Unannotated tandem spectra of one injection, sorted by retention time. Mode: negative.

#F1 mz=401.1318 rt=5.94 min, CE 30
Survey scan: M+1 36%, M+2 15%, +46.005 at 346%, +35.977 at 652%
> 30 %: m/z 269.0347
≤ 10 %: m/z 251.0233 / 270.0349

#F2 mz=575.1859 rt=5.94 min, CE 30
> 30 %: m/z 173.0465 / 274.8820 / 388.9684
10–30 %: m/z 275.8838 / 389.9694 / 406.9792 / 575.1823
≤ 10 %: m/z 129.0571 / 329.0412 / 407.9787

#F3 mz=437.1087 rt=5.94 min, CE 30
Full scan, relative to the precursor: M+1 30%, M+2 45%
> 30 %: m/z 269.0349
10–30 %: m/z 270.0364
≤ 10 %: m/z 116.9290 / 152.9967 / 249.1030 / 287.0456 / 391.2319 / 401.1307

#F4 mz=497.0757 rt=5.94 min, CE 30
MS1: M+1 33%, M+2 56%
> 30 %: m/z 461.0989
10–30 %: m/z 462.1017
≤ 10 %: m/z 81.0929 / 467.8934

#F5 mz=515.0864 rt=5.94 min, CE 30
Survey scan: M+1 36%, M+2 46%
> 30 %: m/z 347.0122
10–30 %: m/z 348.0123 / 461.1005
≤ 10 %: m/z 329.0029 / 462.1018 / 469.2145

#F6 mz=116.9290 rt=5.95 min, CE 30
> 30 %: m/z 116.9290
≤ 10 %: m/z 99.9261

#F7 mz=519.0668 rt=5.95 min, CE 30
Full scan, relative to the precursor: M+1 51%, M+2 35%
> 30 %: m/z 347.0113 / 348.0154 / 349.0087 / 350.0108
10–30 %: m/z 116.9293 / 224.1928 / 318.3295 / 406.2942 / 463.0981

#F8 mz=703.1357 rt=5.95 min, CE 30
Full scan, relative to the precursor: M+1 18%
> 30 %: m/z 152.9975 / 281.2502 / 377.0394 / 392.7990 / 397.0504 / 417.0510 / 457.0640 / 477.0758 / 497.0802
10–30 %: m/z 139.8766 / 160.8122 / 283.2603

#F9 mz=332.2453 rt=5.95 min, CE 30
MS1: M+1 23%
> 30 %: m/z 65.8178 / 74.5846 / 92.4426 / 104.6657 / 119.6198 / 286.8999

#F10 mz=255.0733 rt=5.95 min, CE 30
> 30 %: m/z 56.5564 / 76.5900 / 224.6621

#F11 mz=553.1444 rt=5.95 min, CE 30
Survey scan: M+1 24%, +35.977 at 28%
> 30 %: m/z 116.9288
10–30 %: m/z 249.8998 / 279.2815 / 394.2790 / 421.7094 / 431.1924 / 494.2386

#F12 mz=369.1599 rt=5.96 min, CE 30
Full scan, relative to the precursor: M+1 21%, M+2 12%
> 30 %: m/z 168.9898 / 323.1559 / 323.3333
10–30 %: m/z 68.9313 / 199.0554 / 235.7629

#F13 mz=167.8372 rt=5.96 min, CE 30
> 30 %: m/z 132.8684 / 167.8364
≤ 10 %: m/z 43.8617 / 59.5692 / 62.1768 / 73.8662 / 94.8055 / 155.3310

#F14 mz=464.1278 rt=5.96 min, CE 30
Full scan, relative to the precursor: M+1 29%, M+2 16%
> 30 %: m/z 61.9886
≤ 10 %: m/z 405.2346

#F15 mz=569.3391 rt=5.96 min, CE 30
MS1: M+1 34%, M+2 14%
> 30 %: m/z 391.2355
10–30 %: m/z 392.2384
≤ 10 %: m/z 61.9888 / 293.2725 / 297.0173 / 465.1119 / 523.3472 / 528.6367

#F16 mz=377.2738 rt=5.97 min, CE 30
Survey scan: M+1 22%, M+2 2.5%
> 30 %: m/z 54.9269 / 94.0599 / 281.9245 / 331.2690

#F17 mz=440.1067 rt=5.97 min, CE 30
> 30 %: m/z 136.9639 / 230.1764 / 269.0366 / 270.0363 / 271.0332

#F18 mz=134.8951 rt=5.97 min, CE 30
> 30 %: m/z 134.8952
≤ 10 %: m/z 134.0478 / 134.8678 / 134.9168 / 134.9220 / 134.9398

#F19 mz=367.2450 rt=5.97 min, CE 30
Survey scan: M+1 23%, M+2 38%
> 30 %: m/z 64.0181 / 96.8885 / 117.9777 / 149.9426

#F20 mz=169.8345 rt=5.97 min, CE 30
> 30 %: m/z 132.8691 / 134.8658 / 169.8352
10–30 %: m/z 125.0251
≤ 10 %: m/z 131.9403

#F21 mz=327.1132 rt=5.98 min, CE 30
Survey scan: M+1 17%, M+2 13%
> 30 %: m/z 61.9410 / 76.9208 / 128.9875 / 281.2859

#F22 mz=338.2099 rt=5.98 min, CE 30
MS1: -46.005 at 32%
> 30 %: m/z 338.2101
10–30 %: m/z 96.9602
≤ 10 %: m/z 102.0520 / 143.9436

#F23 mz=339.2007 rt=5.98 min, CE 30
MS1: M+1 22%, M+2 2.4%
> 30 %: m/z 339.2009
≤ 10 %: m/z 338.2101 / 339.0934 / 339.1143 / 339.2880 / 339.3115

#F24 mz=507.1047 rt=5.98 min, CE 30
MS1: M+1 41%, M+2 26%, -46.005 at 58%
> 30 %: m/z 461.0995
10–30 %: m/z 462.1023
≤ 10 %: m/z 59.0320 / 225.0305 / 329.0017 / 440.2465 / 503.2140

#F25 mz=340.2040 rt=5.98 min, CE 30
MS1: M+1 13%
> 30 %: m/z 340.2036
≤ 10 %: m/z 76.0472 / 243.8258

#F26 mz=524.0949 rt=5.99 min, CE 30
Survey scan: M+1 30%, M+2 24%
> 30 %: m/z 61.9886 / 391.2357
10–30 %: m/z 392.2376
≤ 10 %: m/z 152.9966 / 390.9664 / 391.9696 / 469.2127 / 470.2147

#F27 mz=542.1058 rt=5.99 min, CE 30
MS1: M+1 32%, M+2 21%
> 30 %: m/z 61.9886
≤ 10 %: m/z 356.6088

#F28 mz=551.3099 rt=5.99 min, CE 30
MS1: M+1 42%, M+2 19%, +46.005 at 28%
> 30 %: m/z 551.3100
10–30 %: m/z 493.2317
≤ 10 %: m/z 168.1282 / 400.3914

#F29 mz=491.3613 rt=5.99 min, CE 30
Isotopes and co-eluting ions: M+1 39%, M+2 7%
> 30 %: m/z 433.2646
10–30 %: m/z 434.2681
≤ 10 %: m/z 226.9120 / 355.3907 / 378.6940

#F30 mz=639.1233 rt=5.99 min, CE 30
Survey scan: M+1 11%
> 30 %: m/z 155.0497 / 176.9497 / 262.7732 / 267.2350 / 317.9200 / 373.0486 / 382.3675 / 394.3730 / 413.0638 / 433.0693 / 452.9431 / 469.2137 / 470.2169 / 471.2103

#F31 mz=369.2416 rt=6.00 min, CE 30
> 30 %: m/z 64.0575 / 142.0307 / 168.9895 / 216.8938 / 249.2711 / 282.0088

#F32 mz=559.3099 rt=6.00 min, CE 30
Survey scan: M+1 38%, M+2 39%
> 30 %: m/z 60.0607 / 115.1357 / 181.6124

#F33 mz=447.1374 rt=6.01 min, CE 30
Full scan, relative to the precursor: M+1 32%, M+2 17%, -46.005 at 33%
> 30 %: m/z 269.0347
≤ 10 %: m/z 270.0353 / 401.1320

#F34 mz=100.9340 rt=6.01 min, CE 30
> 30 %: m/z 100.9340
≤ 10 %: m/z 73.0298

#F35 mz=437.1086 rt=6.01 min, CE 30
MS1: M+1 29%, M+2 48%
> 30 %: m/z 269.0348
≤ 10 %: m/z 116.9290 / 152.9968 / 199.1389 / 270.0363 / 287.0436 / 401.1329

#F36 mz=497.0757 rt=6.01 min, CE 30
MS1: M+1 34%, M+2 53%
> 30 %: m/z 461.0987
≤ 10 %: m/z 56.7749 / 105.6014 / 329.0013

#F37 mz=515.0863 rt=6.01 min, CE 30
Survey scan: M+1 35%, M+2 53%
> 30 %: m/z 347.0121
10–30 %: m/z 348.0138 / 461.1000
≤ 10 %: m/z 112.9861 / 383.1231 / 462.1010 / 469.2143

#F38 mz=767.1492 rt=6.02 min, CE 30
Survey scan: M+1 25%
> 30 %: m/z 279.2344 / 283.2653 / 303.2339 / 421.0473 / 441.0525 / 501.0697 / 503.0550 / 521.0802 / 541.0883 / 599.0464 / 713.1257
10–30 %: m/z 108.0802 / 270.1508 / 304.2378 / 401.0433 / 406.8816

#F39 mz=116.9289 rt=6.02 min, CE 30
> 30 %: m/z 116.9290
≤ 10 %: m/z 99.9261

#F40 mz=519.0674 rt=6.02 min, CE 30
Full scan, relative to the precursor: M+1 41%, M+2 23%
> 30 %: m/z 347.0126 / 348.0132 / 349.0106 / 350.0127
10–30 %: m/z 176.9648 / 351.0062 / 386.1098 / 492.7510

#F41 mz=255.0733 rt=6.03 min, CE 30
> 30 %: m/z 255.2335
≤ 10 %: m/z 255.2006

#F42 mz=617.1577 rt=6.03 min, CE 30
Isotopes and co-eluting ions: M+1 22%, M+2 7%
> 30 %: m/z 70.9764 / 85.0903 / 218.2510 / 258.2400 / 326.9767 / 373.0674 / 379.9905

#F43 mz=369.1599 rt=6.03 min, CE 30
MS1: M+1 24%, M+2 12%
> 30 %: m/z 168.9901 / 323.1552 / 323.3336
10–30 %: m/z 61.9503 / 77.9086 / 98.9393 / 116.9288 / 118.9932 / 123.9516 / 135.8357 / 212.9748 / 271.3347

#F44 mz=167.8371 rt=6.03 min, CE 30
> 30 %: m/z 132.8685
10–30 %: m/z 167.8371
≤ 10 %: m/z 72.8979 / 78.1576

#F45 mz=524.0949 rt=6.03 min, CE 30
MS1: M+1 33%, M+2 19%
> 30 %: m/z 61.9885
10–30 %: m/z 391.2357 / 392.2392
≤ 10 %: m/z 152.9967 / 393.2370 / 410.3927

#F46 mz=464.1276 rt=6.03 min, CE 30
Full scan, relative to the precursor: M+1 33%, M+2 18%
> 30 %: m/z 61.9886
≤ 10 %: m/z 405.2339

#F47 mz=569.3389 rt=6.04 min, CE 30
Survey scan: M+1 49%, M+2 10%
> 30 %: m/z 391.2353
10–30 %: m/z 392.2385
≤ 10 %: m/z 391.1693 / 523.3317

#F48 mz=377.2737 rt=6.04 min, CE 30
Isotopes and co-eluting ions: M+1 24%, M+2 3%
> 30 %: m/z 79.6203 / 89.9952 / 167.2962 / 179.5385 / 307.4339 / 308.0122 / 353.9856

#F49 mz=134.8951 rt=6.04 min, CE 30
> 30 %: m/z 134.8952
≤ 10 %: m/z 134.0479 / 134.8679 / 134.9222 / 134.9391

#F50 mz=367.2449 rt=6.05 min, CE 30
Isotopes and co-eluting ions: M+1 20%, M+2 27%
> 30 %: m/z 64.7959 / 65.4965 / 102.2630 / 204.7244 / 244.4012

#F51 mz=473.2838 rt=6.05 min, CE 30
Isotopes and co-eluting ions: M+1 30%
> 30 %: m/z 473.2841
≤ 10 %: m/z 52.5881 / 341.0746

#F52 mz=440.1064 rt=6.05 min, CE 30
> 30 %: m/z 202.8508 / 216.0867 / 269.0346 / 270.0360 / 271.0320 / 328.7058
10–30 %: m/z 84.0715

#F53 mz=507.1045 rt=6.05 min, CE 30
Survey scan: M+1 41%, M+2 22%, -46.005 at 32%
> 30 %: m/z 461.0992
10–30 %: m/z 462.0995
≤ 10 %: m/z 329.0014 / 347.0118

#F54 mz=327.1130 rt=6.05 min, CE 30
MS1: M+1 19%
> 30 %: m/z 68.8908 / 93.1036 / 137.1019 / 281.2864

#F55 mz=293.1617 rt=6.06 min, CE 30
> 30 %: m/z 221.1556 / 235.0836 / 236.1063 / 275.1516 / 293.1614
10–30 %: m/z 220.1482
≤ 10 %: m/z 69.9172 / 276.1546

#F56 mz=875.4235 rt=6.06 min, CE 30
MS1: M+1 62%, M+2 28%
> 30 %: m/z 473.2835
≤ 10 %: m/z 116.9289 / 474.2869

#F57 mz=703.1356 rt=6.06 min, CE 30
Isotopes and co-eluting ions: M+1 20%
> 30 %: m/z 152.9968 / 185.8360 / 201.8122 / 255.2321 / 267.2333 / 357.0356 / 377.0436 / 397.0442 / 437.0608 / 457.0685 / 477.0734 / 497.0816

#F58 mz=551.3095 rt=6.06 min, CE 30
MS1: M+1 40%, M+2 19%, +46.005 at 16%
> 30 %: m/z 551.3100
≤ 10 %: m/z 118.9594 / 150.0434 / 180.9187 / 184.0633 / 184.8045 / 359.2944 / 493.2323

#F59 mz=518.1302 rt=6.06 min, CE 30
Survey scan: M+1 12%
> 30 %: m/z 347.0136 / 348.0139 / 349.0107
10–30 %: m/z 82.9648 / 109.9393

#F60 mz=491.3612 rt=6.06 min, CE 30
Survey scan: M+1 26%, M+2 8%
> 30 %: m/z 433.2646
10–30 %: m/z 434.2665

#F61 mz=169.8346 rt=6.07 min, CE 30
> 30 %: m/z 132.8684 / 134.8660 / 169.8344
10–30 %: m/z 125.0248
≤ 10 %: m/z 53.9871 / 147.9648 / 164.9901

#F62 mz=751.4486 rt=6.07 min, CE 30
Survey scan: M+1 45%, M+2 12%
> 30 %: m/z 751.4480
10–30 %: m/z 671.4918
≤ 10 %: m/z 79.9574 / 260.9418 / 291.9050 / 370.3663 / 385.8235 / 414.9833 / 531.5676 / 583.3036 / 584.3062 / 656.4677 / 669.4734 / 672.4937

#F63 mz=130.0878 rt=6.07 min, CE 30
> 30 %: m/z 130.0879
≤ 10 %: m/z 48.0509 / 50.3444 / 59.2813 / 59.6684 / 68.9984 / 76.4634 / 76.7952

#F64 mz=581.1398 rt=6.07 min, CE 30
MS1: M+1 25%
> 30 %: m/z 74.0905 / 76.0613 / 85.8900 / 125.0272 / 439.7881

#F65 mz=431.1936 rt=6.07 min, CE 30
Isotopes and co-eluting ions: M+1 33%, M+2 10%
> 30 %: m/z 431.1940
10–30 %: m/z 178.9117 / 413.1880
≤ 10 %: m/z 72.9958 / 129.1478 / 162.9173 / 177.9031

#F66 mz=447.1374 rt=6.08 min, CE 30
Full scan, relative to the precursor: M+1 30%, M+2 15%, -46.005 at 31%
> 30 %: m/z 269.0347
≤ 10 %: m/z 270.0354 / 401.1311

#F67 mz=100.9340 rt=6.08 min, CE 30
> 30 %: m/z 100.9340
≤ 10 %: m/z 73.0298

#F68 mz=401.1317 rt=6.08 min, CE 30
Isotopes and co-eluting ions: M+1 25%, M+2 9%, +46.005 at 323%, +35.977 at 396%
> 30 %: m/z 269.0346
≤ 10 %: m/z 251.0248 / 270.0359

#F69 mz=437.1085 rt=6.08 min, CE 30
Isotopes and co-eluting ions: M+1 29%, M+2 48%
> 30 %: m/z 269.0347
≤ 10 %: m/z 56.9103 / 116.9291 / 270.0365 / 308.1173 / 401.1314

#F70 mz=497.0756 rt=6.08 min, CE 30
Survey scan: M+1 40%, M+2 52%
> 30 %: m/z 461.0984
10–30 %: m/z 462.1031
≤ 10 %: m/z 94.9810 / 315.0415

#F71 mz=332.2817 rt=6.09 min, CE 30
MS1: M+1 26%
> 30 %: m/z 114.0506 / 154.9477

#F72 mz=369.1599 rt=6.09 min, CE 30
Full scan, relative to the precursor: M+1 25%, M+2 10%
> 30 %: m/z 65.0194 / 100.9344 / 106.0355 / 223.0303 / 323.3347

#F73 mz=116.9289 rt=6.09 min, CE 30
> 30 %: m/z 116.9290
≤ 10 %: m/z 73.0296 / 99.9261

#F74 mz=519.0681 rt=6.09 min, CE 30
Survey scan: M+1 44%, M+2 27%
> 30 %: m/z 100.0488 / 115.1223 / 116.9290 / 178.8844 / 314.3513 / 405.3802 / 496.1063

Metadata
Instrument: Thermo Orbitrap Exploris 120
Preparation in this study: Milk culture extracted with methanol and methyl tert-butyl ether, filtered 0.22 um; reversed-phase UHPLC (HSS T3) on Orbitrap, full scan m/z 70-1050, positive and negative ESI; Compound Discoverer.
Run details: treatment: thermophilic isolate inoculated, 55 C for 48 hours; group: thermophile; material: sterilized milk culture; strain: isolate BR2; method: negative ion mode
Title: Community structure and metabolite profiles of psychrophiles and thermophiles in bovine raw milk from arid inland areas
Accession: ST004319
